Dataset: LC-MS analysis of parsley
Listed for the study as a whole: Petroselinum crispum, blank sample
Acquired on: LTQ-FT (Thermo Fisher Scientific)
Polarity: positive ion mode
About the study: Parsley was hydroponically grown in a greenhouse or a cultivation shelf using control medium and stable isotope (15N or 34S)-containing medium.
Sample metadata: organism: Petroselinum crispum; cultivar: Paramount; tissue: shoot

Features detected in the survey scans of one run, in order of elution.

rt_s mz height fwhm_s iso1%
6115 824.555 2.4e4 19 50
6117 650.076 3.1e4 13 -
6117 796.524 3.0e4 8 49
6117 651.158 2.4e4 11 -
6118 680.483 6.3e4 14 -
6118 581.647 3.3e4 16 -
6121 228.446 5.6e4 8 -
6123 222.136 5.6e4 6 -
6123 650.049 5.2e4 11 -
6123 613.940 4.2e4 20 -
6123 552.548 3.1e4 19 -
6124 648.371 1.0e5 14 18
6124 667.407 8.8e4 13 16
6124 731.440 8.4e4 10 51
6124 717.423 6.6e4 12 31
6124 581.641 6.5e4 16 -
6124 526.251 6.1e4 25 -
6124 650.067 5.9e4 20 -
6124 706.407 5.5e4 10 24
6124 613.954 5.0e4 30 -
6124 736.744 4.4e4 12 -
6124 1381.342 4.3e4 19 -
6124 690.696 4.1e4 30 -
6124 1105.091 4.0e4 24 -
6124 480.489 3.8e4 19 -
6124 664.451 3.5e4 13 25
6124 705.423 3.4e4 10 -
6124 664.460 3.3e4 19 26
6124 526.260 2.6e4 10 -
6124 613.966 2.5e4 14 -
6124 920.917 2.5e4 24 -
6124 442.051 2.5e4 22 -
6124 789.364 2.5e4 24 -
6124 332.193 2.4e4 12 -
6126 748.455 1.1e5 12 33
6126 228.446 9.6e4 10 30
6126 734.439 8.7e4 10 33
6126 166.101 7.1e4 13 -
6126 485.279 5.6e4 12 -
6126 342.668 5.6e4 13 29
6126 132.882 4.8e4 10 -
6126 223.122 4.2e4 10 -
6126 575.330 4.0e4 10 -
6126 334.676 3.8e4 12 -
6126 480.478 3.8e4 16 -
6126 166.102 3.7e4 10 -
6126 166.352 3.1e4 12 -
6126 333.194 3.1e4 13 36
6126 667.682 2.5e4 12 -
6128 342.662 1.0e5 12 26
6128 333.198 6.1e4 12 -
6128 685.346 3.5e4 13 31
6128 505.333 2.8e4 20 -
6130 581.611 5.8e4 12 -
6130 526.219 5.5e4 14 -
6130 650.034 4.6e4 8 -
6130 613.922 4.2e4 10 -
6130 690.660 3.6e4 10 -
6130 736.700 3.3e4 10 -
6130 552.534 3.0e4 16 -
6130 668.387 2.8e4 13 -
6131 206.793 9.1e4 4 -
6131 780.531 3.3e4 11 55
6131 681.486 2.8e4 11 -
6133 663.457 5.1e4 57 -
6133 744.508 3.9e4 22 49
6133 1074.651 3.1e4 11 85
6134 207.127 1.3e5 4 -
6134 213.770 3.7e4 4 -
6134 124.076 3.1e4 4 -
6134 783.469 2.9e4 7 -
6135 310.682 2.6e4 18 -
6137 761.487 6.8e4 10 39
6137 208.445 5.6e4 6 -
6137 650.042 4.6e4 11 -
6138 581.620 4.7e4 30 -
6138 628.323 4.5e4 4 -
6138 620.404 3.5e4 14 46
6138 850.060 2.7e4 11 -
6138 645.293 2.6e4 10 -
6140 531.303 1.0e5 8 12
6140 673.398 9.7e4 10 34
6140 625.306 8.4e4 13 26
6140 155.094 8.1e4 5 -
6140 641.261 7.2e4 16 22
6140 625.288 6.2e4 13 -
6140 661.397 6.0e4 10 -
6140 207.460 5.4e4 12 -
6140 441.253 5.4e4 10 -
6140 650.031 4.8e4 12 -
6140 624.363 4.8e4 12 23
6140 155.095 4.5e4 10 -
6140 662.382 4.0e4 10 25
6140 514.291 3.7e4 10 -
6140 480.457 3.5e4 13 -
6140 311.181 3.4e4 13 42
6140 312.660 2.5e4 13 -
6142 311.184 1.1e5 10 -
6142 312.662 8.1e4 12 -
6142 208.446 8.0e4 7 -
6142 155.094 7.8e4 12 -
6142 320.654 7.7e4 13 28
6142 620.400 5.4e4 13 30
6142 620.395 5.3e4 14 44
6142 312.667 4.4e4 13 -
6142 620.408 3.6e4 13 39
6142 526.198 3.5e4 11 -
6142 155.345 3.0e4 12 -
6142 676.433 2.8e4 10 -
6142 620.314 2.8e4 13 45
6142 620.319 2.6e4 14 47
6142 211.466 2.5e4 8 -
6142 621.398 2.4e4 13 -
6144 526.216 5.0e4 10 -
6144 641.317 4.6e4 13 -
6147 680.483 6.1e4 9 -
6147 1030.627 4.2e4 11 65
6150 866.546 5.9e4 9 52
6150 581.644 4.9e4 7 -
6150 199.094 4.2e4 6 -
6150 193.769 3.9e4 7 -
6150 144.087 3.6e4 4 -
6151 708.423 1.2e5 14 35
6151 605.377 6.7e4 6 -
6151 581.266 5.4e4 6 -
6151 729.353 4.7e4 12 39
6151 632.405 4.2e4 4 -
6151 480.468 3.5e4 9 -
6151 290.647 3.3e4 9 -
6151 115.271 3.2e4 6 -
6151 553.296 3.1e4 17 -
6151 690.672 3.0e4 41 -
6151 442.029 2.3e4 9 -
6153 613.933 3.5e4 25 -
6153 1381.300 3.4e4 12 -
6153 552.541 2.7e4 11 -
6153 1105.056 2.5e4 7 -
6153 850.053 2.4e4 9 -
6154 487.277 1.2e5 11 23
6154 581.282 1.0e5 16 52
6154 559.317 7.0e4 11 21
6154 290.653 6.4e4 13 -
6154 580.337 6.0e4 13 16
6154 590.325 3.0e4 13 -
6154 156.424 2.6e4 7 -
6154 234.633 2.6e4 7 -
6156 193.769 1.1e5 12 -
6156 577.359 1.1e5 13 6
6156 617.370 8.3e4 11 20
6156 288.178 8.1e4 13 37
6156 298.640 6.7e4 13 -
6156 632.407 6.3e4 8 -
6156 397.226 5.4e4 8 -
6156 470.265 4.5e4 11 -
6156 295.180 4.5e4 8 -
6156 115.271 4.3e4 10 -
6156 196.790 4.0e4 8 -
6156 659.382 3.8e4 10 50
6156 469.256 3.6e4 11 -
6156 598.258 3.4e4 13 -
6156 144.338 2.9e4 8 -
6156 295.183 2.4e4 10 -
6158 290.649 7.0e4 13 -
6158 597.239 6.8e4 16 15
6158 144.087 6.6e4 12 -
6158 581.267 6.5e4 10 -
6158 650.067 5.5e4 14 -
6158 480.490 4.5e4 9 -
6158 597.287 3.5e4 13 39
6158 736.737 3.5e4 14 -
6158 644.386 3.4e4 13 59
6158 576.302 3.0e4 13 -
6159 298.635 9.2e4 14 33
6159 288.669 4.5e4 16 58
6159 1007.527 3.0e4 17 65
6159 288.167 2.9e4 8 -
6161 581.634 6.2e4 13 -
6161 986.598 5.8e4 13 49
6161 526.241 5.5e4 10 -
6161 611.245 5.2e4 11 34
6161 613.946 4.2e4 14 -
6161 480.483 3.8e4 7 -
6161 442.045 2.7e4 16 -
6161 409.302 2.5e4 19 -
6163 680.482 5.7e4 9 47
6163 526.260 4.0e4 17 -
6163 352.322 3.8e4 9 -
6163 480.500 3.0e4 8 -
6164 728.497 9.5e4 11 35
6164 866.545 5.8e4 11 51
6164 650.078 3.8e4 14 -
6164 822.540 3.2e4 9 60
6164 650.090 2.8e4 9 -
6166 535.308 3.1e4 18 -
6166 480.493 3.0e4 11 -
6167 179.093 6.8e4 6 -
6167 526.251 6.1e4 17 -
6167 177.775 5.1e4 4 -
6167 184.418 3.6e4 7 -
6167 552.563 3.6e4 23 -
